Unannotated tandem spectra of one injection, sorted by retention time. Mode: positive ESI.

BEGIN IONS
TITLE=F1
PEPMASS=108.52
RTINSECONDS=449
81.0705 154
84.0100 45
85.0074 736
86.0069 999
88.0048 175
94.0122 57
END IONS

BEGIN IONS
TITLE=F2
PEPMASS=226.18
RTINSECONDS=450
81.0705 854
83.0860 218
91.0547 165
93.0704 328
95.0860 785
97.0652 75
97.1017 123
107.0859 524
109.0651 53
109.1013 165
111.0806 129
114.0915 46
114.9566 129
115.9642 56
116.9720 69
117.0698 40
117.9795 97
121.1012 274
131.0855 417
132.9664 42
135.1167 41
139.9880 51
143.9585 182
145.1006 70
147.1165 147
149.1325 287
157.9724 51
161.9693 192
163.1480 436
173.1324 999
180.1742 316
181.1593 46
191.1428 186
202.9714 42
209.1543 226
226.1794 422
END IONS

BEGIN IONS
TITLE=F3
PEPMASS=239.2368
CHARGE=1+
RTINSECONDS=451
81.0704 483
83.0861 359
85.0657 34
85.1017 482
95.0860 999
97.1015 179
105.0337 27
109.1015 360
111.1173 25
123.1170 129
137.1323 37
163.9916 28
END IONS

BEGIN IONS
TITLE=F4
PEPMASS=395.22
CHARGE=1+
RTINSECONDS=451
116.9720 187
116.9848 151
131.0006 136
142.9995 43
145.0153 186
155.0363 62
157.0152 77
158.9947 537
159.0315 49
167.0358 74
169.0521 86
170.9950 152
173.0106 946
174.9897 592
177.0052 600
181.0517 273
185.0109 303
185.0468 48
187.0256 266
189.0055 999
191.0215 259
195.0680 255
199.0266 258
201.0414 65
203.0215 361
209.0827 297
213.0415 238
217.0367 87
279.1095 45
293.1258 50
311.1525 49
313.1673 405
331.1770 827
345.7288 43
349.1879 268
349.2301 91
END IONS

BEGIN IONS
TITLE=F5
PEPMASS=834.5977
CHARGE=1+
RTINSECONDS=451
85.1017 44
86.0970 292
95.0859 22
97.1016 30
98.0968 99
146.9817 999
184.0735 237
299.2105 23
354.0867 20
491.2550 26
629.5455 152
651.5311 384
END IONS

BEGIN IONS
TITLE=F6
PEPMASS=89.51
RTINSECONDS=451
86.5063 22
87.0046 999
87.5059 23
END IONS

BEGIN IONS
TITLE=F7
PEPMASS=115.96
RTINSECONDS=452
92.9485 999
93.0372 104
98.0717 59
END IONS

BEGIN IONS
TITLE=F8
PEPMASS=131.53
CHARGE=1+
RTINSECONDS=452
86.0970 20
88.0048 999
97.0100 273
115.9643 266
116.9723 44
121.9663 45
END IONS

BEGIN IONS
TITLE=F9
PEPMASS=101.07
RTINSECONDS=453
83.0497 258
84.0893 82
89.0025 999
90.0012 363
98.0076 448
99.0062 146
101.0714 802
END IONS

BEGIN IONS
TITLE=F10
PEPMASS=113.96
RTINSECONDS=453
81.9963 27
86.0607 48
86.0973 25
90.0010 24
90.9482 837
91.0011 999
91.0577 46
96.0812 155
97.0653 45
99.0067 29
100.0063 325
104.9788 25
108.9585 32
113.9638 388
END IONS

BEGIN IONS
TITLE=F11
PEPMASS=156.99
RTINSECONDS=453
92.9486 48
115.9643 999
133.9745 182
END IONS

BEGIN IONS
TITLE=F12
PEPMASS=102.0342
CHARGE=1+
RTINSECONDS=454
88.0236 843
90.0012 999
91.0011 259
99.0064 356
100.0060 122
END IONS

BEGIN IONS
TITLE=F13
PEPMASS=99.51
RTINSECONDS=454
81.0705 27
83.0862 42
88.0048 999
97.0099 422
END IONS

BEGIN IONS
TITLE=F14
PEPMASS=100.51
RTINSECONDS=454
83.0499 31
83.0861 114
88.0048 48
89.0025 999
98.0077 290
END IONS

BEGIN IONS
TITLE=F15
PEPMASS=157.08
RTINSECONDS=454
83.0860 22
92.9486 60
111.0805 23
115.9643 999
116.9717 22
133.9746 143
157.0836 350
END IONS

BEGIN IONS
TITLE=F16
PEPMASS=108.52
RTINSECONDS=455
81.0704 252
85.0073 948
86.0069 999
88.0046 85
END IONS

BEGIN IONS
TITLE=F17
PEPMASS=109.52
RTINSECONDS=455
85.0073 61
86.0068 77
87.0045 999
90.9481 40
96.0097 48
END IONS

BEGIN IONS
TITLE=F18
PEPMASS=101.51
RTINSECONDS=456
80.9960 77
83.0496 420
84.0530 36
84.0891 33
88.0236 181
90.0013 999
99.0064 485
END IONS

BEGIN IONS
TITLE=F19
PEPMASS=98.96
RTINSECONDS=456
81.0705 105
87.0045 221
88.0048 999
90.9483 20
97.0099 274
98.9617 29
END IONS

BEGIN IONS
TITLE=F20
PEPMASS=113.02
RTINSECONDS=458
80.9959 55
89.0025 136
90.0013 999
95.0496 35
95.0860 51
98.0077 38
99.0064 326
END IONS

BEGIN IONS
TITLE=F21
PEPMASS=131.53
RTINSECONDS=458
86.0968 23
88.0048 999
97.0100 399
115.9643 288
116.9724 45
121.9664 63
END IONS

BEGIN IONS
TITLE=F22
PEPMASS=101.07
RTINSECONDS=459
83.0498 245
84.0895 68
86.9416 25
89.0025 999
90.0011 264
98.0077 371
99.0066 108
101.0714 699
END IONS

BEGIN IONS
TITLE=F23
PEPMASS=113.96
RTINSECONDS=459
83.0862 39
86.0606 41
90.0013 106
90.9481 636
91.0011 999
91.0580 39
96.0812 186
100.0062 302
108.9581 30
113.9639 349
END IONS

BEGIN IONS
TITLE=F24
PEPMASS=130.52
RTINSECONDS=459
85.0074 326
85.0401 121
87.0045 999
96.0100 27
97.0157 21
112.9669 21
113.9639 576
126.9718 65
128.9515 20
END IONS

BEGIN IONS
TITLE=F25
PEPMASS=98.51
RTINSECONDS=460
81.0704 96
87.0046 999
90.9481 131
96.0097 79
END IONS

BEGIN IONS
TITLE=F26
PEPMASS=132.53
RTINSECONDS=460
86.0970 62
88.0048 66
88.0221 22
89.0024 999
97.0101 35
98.0076 307
100.0145 46
101.0118 24
115.9642 25
117.9597 254
118.9676 47
END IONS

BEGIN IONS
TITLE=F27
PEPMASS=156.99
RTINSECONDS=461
92.9486 75
115.9643 999
133.9746 173
139.1119 21
END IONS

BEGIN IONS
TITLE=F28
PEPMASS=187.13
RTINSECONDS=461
83.0861 116
88.0220 801
100.9572 40
104.9521 22
106.0912 21
116.9519 999
117.9598 547
118.9675 548
119.9753 416
128.1180 22
134.9625 309
135.9699 92
141.9832 94
142.0684 40
145.9545 153
152.9004 22
163.9415 27
163.9649 230
187.1261 547
END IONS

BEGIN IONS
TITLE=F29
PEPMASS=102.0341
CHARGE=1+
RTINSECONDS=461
88.0236 369
90.0012 999
91.0010 139
91.8823 74
99.0063 530
100.0062 128
END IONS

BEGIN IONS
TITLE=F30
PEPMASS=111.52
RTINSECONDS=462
88.0047 999
89.0024 490
97.0099 333
98.0076 187
END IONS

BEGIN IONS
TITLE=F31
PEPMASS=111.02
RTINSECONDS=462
88.0047 999
97.0099 330
98.9615 20
106.0152 22
END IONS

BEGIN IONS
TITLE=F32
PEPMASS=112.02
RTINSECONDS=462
88.0048 56
89.0025 999
97.0099 24
98.0077 398
END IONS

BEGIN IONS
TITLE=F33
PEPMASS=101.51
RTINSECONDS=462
83.0497 393
84.0893 52
87.9242 39
88.0235 53
88.9395 42
89.0025 170
90.0013 999
99.0062 272
END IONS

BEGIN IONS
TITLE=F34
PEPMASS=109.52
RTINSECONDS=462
85.0073 156
86.0066 83
87.0046 999
90.9481 36
96.0098 52
END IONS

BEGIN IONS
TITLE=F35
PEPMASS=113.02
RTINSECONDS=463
80.9960 52
89.0023 130
90.0012 999
95.0496 47
95.0859 49
98.0076 41
99.0064 334
END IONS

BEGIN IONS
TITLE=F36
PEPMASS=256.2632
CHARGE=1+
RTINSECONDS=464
81.0703 22
83.0861 109
84.0813 159
85.1016 26
95.0860 25
97.1016 79
98.0967 30
111.1170 19
238.2527 57
256.2632 999
END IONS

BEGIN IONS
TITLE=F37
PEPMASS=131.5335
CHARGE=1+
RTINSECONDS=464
86.0970 22
88.0047 999
97.0099 380
115.9643 307
116.9723 54
121.9664 52
END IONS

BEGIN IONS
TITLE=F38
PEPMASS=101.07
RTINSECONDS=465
83.0497 269
84.0894 81
89.0025 999
90.0011 339
98.0077 353
99.0063 96
101.0713 861
END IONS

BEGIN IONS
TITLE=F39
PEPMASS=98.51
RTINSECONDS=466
81.0704 178
87.0045 999
90.9483 93
96.0099 66
END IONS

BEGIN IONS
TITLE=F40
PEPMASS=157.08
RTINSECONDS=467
92.9486 54
115.9643 999
133.9748 156
157.0837 362
END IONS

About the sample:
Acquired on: Q Exactive
Preparation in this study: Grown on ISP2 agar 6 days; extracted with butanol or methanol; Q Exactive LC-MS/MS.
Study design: Streptomyces albus J1074 was grown on ISP2 agar for 6 days and extracted with butanol and methanol. An uninoculated ISP2 agar extract serves as the medium blank for metabolite profiling.
Sample: medium: ISP2 agar; strain: J1074; run type: medium control; time: 6 days
Title: Streptomyces albus J1074
Accession: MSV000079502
